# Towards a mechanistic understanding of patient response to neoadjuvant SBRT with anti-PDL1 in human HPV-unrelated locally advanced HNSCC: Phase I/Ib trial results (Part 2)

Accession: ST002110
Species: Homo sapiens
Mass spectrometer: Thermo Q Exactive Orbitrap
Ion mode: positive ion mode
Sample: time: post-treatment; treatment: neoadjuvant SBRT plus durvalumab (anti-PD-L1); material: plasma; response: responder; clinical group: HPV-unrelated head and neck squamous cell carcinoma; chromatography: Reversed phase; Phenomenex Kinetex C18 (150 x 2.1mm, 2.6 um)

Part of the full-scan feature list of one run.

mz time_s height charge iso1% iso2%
233.055 45 8.8e5 1 11 -
745.872 45 5.4e5 - - -
83.060 46 1.8e7 1 4 -
84.081 46 1.6e7 1 5 -
146.027 46 9.2e5 - - -
829.789 46 7.4e5 - - -
137.046 47 8.5e6 1 5 -
659.834 47 7.9e6 1 15 -
429.025 47 2.9e6 1 14 -
182.081 47 1.0e6 - - -
150.058 47 7.1e5 - - -
175.955 48 5.3e5 - - -
88.076 48 1.0e6 1 4 -
76.076 48 5.2e5 - - -
182.029 50 7.2e5 - - -
204.123 51 1.2e6 1 9 -
169.036 51 5.9e5 - - -
137.046 52 1.4e7 1 5 -
150.058 52 1.2e6 - - -
210.061 53 6.8e7 1 7 1
193.034 53 1.5e7 1 6 1
129.018 53 1.0e7 1 5 1
175.024 53 9.5e6 1 6 1
147.029 53 9.4e6 1 5 1
139.003 53 5.8e6 1 6 -
182.081 53 4.0e6 1 9 -
437.972 53 3.7e6 1 33 5
441.978 53 3.1e6 - - -
407.042 53 2.8e6 1 14 4
440.980 53 2.4e6 - - -
157.013 53 2.2e6 1 6 -
111.008 53 1.4e6 1 6 -
136.076 53 1.3e6 1 7 -
130.050 53 1.1e6 1 6 -
409.019 53 1.0e6 1 16 4
442.975 53 8.3e5 1 25 15
165.055 53 8.1e5 1 8 -
290.978 53 1.4e6 - - -
428.977 53 1.2e6 1 19 5
287.980 53 5.7e5 - - -
289.980 54 9.6e5 - - -
745.871 54 9.0e5 1 18 -
242.982 55 1.8e6 1 7 2
125.107 57 8.4e5 1 9 -
153.998 58 5.5e5 - - -
132.102 59 6.4e6 - - -
140.986 64 1.3e6 - - -
80.049 66 3.1e6 - - -
82.065 68 1.2e6 - - -
143.040 68 8.1e5 - - -
102.091 70 1.8e6 1 5 -
175.955 70 8.1e5 - - -
99.512 72 1.1e6 - - -
85.076 77 5.8e5 - - -
98.512 79 8.7e5 - - -
139.982 84 2.1e6 - - -
113.964 84 8.6e5 1 3 -
158.961 86 8.0e5 - - -
116.962 86 6.1e5 - - -
199.988 86 5.2e5 - - -
279.159 90 6.7e5 - - -
120.081 91 1.7e6 - - -
166.086 92 3.5e6 1 9 -
100.076 93 4.3e6 - - -
102.091 93 1.5e6 1 4 -
505.906 93 1.0e6 1 11 -
614.776 94 1.8e6 1 13 -
631.803 95 2.6e7 1 13 1
360.967 95 1.3e6 - - -
636.758 95 1.2e6 - - -
149.023 98 6.7e5 1 9 -
87.080 98 1.8e6 - - -
105.091 98 7.0e5 - - -
102.128 101 1.1e6 1 5 -
194.117 101 5.5e5 - - -
185.983 103 2.9e6 - - -
184.985 103 1.6e6 - - -
182.985 103 1.2e6 - - -
214.089 103 1.2e6 - - -
163.133 103 1.1e6 - - -
153.139 103 6.8e5 - - -
186.981 103 6.0e5 - - -
100.011 103 2.1e6 - - -
140.986 103 1.9e6 1 4 5
121.966 103 1.8e6 - - -
103.955 103 1.7e6 - - -
232.154 103 8.1e5 - - -
123.964 103 7.3e5 - - -
144.982 104 4.5e7 1 4 46
295.574 104 6.8e6 2 22 -
590.140 104 2.3e6 - - -
185.128 104 1.1e6 1 11 -
157.083 104 9.3e5 - - -
135.101 104 6.7e5 - - -
167.999 104 5.7e5 - - -
188.070 104 3.5e7 1 11 -
205.097 104 2.8e7 1 12 -
368.127 104 2.2e7 1 17 -
181.072 104 7.8e6 1 7 -
324.137 104 2.7e6 1 14 -
